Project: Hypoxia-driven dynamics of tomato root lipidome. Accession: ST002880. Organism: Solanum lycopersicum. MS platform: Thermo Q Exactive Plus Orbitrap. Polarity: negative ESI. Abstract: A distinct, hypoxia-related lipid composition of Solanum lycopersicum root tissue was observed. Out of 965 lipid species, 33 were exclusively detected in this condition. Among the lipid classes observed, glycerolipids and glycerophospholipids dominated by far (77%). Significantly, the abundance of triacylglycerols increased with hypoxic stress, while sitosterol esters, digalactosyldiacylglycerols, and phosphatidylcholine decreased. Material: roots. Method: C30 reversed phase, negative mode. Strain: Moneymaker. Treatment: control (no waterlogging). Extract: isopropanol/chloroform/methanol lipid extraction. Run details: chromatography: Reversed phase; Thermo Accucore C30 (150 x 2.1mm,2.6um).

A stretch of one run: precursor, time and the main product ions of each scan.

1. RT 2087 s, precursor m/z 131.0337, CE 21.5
<MZ>59.0124 85.0644 87.0435 99.9240 109.8974 113.9249 131.0337</MZ>
<relInt>17 57 100 22 12 27 47</relInt>

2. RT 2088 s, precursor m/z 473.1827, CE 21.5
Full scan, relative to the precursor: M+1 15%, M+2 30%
<MZ>67.0952 68.9941 70.0537 70.0578 112.9842 219.9421</MZ>
<relInt>3 6 9 24 100 3</relInt>

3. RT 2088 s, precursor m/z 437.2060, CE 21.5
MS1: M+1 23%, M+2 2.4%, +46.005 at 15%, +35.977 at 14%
<MZ>68.9942 112.9842</MZ>
<relInt>9 100</relInt>

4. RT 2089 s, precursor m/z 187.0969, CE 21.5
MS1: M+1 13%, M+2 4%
<MZ>52.9889 59.0122 67.9211 99.9243 100.9320 115.9192 125.0959 126.0995 142.8968 142.9430 143.8980 147.8722 158.8922 159.8928 187.0970</MZ>
<relInt>2 3 2 6 2 5 48 4 17 3 18 2 29 31 100</relInt>

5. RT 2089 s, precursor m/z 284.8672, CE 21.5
<MZ>112.9842 158.8892 252.8771 252.9038 284.8652</MZ>
<relInt>8 11 100 5 3</relInt>

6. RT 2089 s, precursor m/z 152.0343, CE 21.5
<MZ>51.0273 106.8481 108.0441 109.0283 120.8958 122.0359 152.0342</MZ>
<relInt>2 2 4 2 3 6 100</relInt>

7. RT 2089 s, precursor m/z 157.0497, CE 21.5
<MZ>70.0324 89.0230 98.9378 99.9245 113.0596 113.9250 114.9890 157.0500</MZ>
<relInt>51 53 41 10 50 100 5 24</relInt>

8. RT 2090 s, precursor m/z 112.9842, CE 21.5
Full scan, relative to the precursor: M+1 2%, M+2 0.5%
<MZ>68.9943 112.9843</MZ>
<relInt>100 9</relInt>

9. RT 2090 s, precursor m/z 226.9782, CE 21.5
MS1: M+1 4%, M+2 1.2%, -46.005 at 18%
<MZ>68.9943 112.9843</MZ>
<relInt>8 100</relInt>

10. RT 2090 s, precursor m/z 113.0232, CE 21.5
<MZ>59.0487 68.9942</MZ>
<relInt>2 100</relInt>

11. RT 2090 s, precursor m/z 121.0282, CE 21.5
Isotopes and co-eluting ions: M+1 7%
<MZ>51.4180 56.1601 61.9869 70.2836 70.2878 100.1765 106.6400 116.5312 121.0282</MZ>
<relInt>2 2 3 16 6 2 2 3 100</relInt>

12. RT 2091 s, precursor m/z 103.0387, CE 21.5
<MZ>57.0331 59.0120 59.0487 61.9865 103.0386</MZ>
<relInt>100 6 23 4 17</relInt>

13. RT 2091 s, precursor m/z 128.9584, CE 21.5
<MZ>71.0511 71.0568 71.0601 85.0279 88.0193 88.9160 89.9706 101.0230</MZ>
<relInt>49 59 39 100 18 21 22 31</relInt>

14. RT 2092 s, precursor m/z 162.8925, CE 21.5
<MZ>52.9903 91.0211 118.9915 119.0491 162.8925</MZ>
<relInt>1 1 5 3 100</relInt>

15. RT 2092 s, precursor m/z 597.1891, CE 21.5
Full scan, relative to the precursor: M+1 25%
<MZ>63.8876 91.0208 100.9323 110.9788 112.9843 115.9193 133.0673 158.9745 368.3484 374.1114 433.3065</MZ>
<relInt>4 5 16 4 18 53 4 100 4 4 4</relInt>

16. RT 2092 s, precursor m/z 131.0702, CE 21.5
<MZ>59.0122 85.0643 87.0438 99.9244 113.9246 126.8358 131.0700</MZ>
<relInt>17 43 100 15 25 13 64</relInt>

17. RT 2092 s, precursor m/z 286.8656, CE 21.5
<MZ>95.0310 112.9843 142.0393 160.8878 254.8755 255.8768</MZ>
<relInt>3 11 3 10 100 5</relInt>

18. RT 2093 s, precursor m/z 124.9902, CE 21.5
<MZ>53.9994 58.9392 69.0331 71.0546 71.0588 71.0620 94.0441 96.9587 124.9902</MZ>
<relInt>9 8 10 26 17 11 8 100 74</relInt>

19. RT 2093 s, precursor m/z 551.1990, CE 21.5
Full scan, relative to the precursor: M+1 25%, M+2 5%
<MZ>68.9942 112.9843</MZ>
<relInt>11 100</relInt>

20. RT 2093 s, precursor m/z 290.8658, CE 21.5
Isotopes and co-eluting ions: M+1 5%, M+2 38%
<MZ>70.9846 112.9845 164.8882 258.8758 290.8660</MZ>
<relInt>6 3 11 100 5</relInt>

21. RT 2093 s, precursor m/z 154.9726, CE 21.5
<MZ>58.9900 60.9856 68.9942 101.0369 112.9842 154.9727</MZ>
<relInt>11 24 20 2 100 2</relInt>

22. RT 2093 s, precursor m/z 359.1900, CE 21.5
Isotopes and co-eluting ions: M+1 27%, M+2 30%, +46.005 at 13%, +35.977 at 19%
<MZ>112.9843 132.0261 132.0364 233.1655 295.1814 336.8915</MZ>
<relInt>69 20 21 100 42 23</relInt>

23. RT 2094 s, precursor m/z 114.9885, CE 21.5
<MZ>68.9943 69.9974 71.0123 71.0487 96.8859 97.9301 99.9244 114.9888</MZ>
<relInt>100 3 7 4 3 4 36 11</relInt>

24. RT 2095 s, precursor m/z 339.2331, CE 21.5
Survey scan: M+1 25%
<MZ>163.1114 339.2330</MZ>
<relInt>4 100</relInt>

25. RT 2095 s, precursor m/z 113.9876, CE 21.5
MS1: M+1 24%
<MZ>57.0329 59.0486 68.9942 69.9976 71.0510 113.9876</MZ>
<relInt>4 5 100 97 5 18</relInt>

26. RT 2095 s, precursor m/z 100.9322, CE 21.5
<MZ>57.0331 69.9261 69.9303 82.9952 100.9322</MZ>
<relInt>4 5 22 3 100</relInt>

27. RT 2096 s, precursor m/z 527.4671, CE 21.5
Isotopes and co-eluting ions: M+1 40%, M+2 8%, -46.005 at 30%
<MZ>93.0160 112.9844 115.9190 116.9269 197.9225 199.8503 212.9104 215.9353 241.9138 281.8542 435.4191 527.4666</MZ>
<relInt>2 3 4 2 2 3 8 2 11 2 3 100</relInt>

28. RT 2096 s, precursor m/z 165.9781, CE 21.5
<MZ>53.9028 73.9831 109.8798 165.9781</MZ>
<relInt>1 1 1 100</relInt>

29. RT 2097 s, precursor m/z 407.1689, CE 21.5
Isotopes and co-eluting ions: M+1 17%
<MZ>68.9940 98.0577 112.9842 169.0258</MZ>
<relInt>9 2 100 2</relInt>

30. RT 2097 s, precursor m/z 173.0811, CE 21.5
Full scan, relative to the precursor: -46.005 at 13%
<MZ>57.0331 59.0122 66.0398 70.9480 76.9575 78.9530 79.0715 111.0802 112.9840 127.1113 129.0910 156.8938 173.0811</MZ>
<relInt>6 12 3 15 5 10 3 49 13 5 5 8 100</relInt>
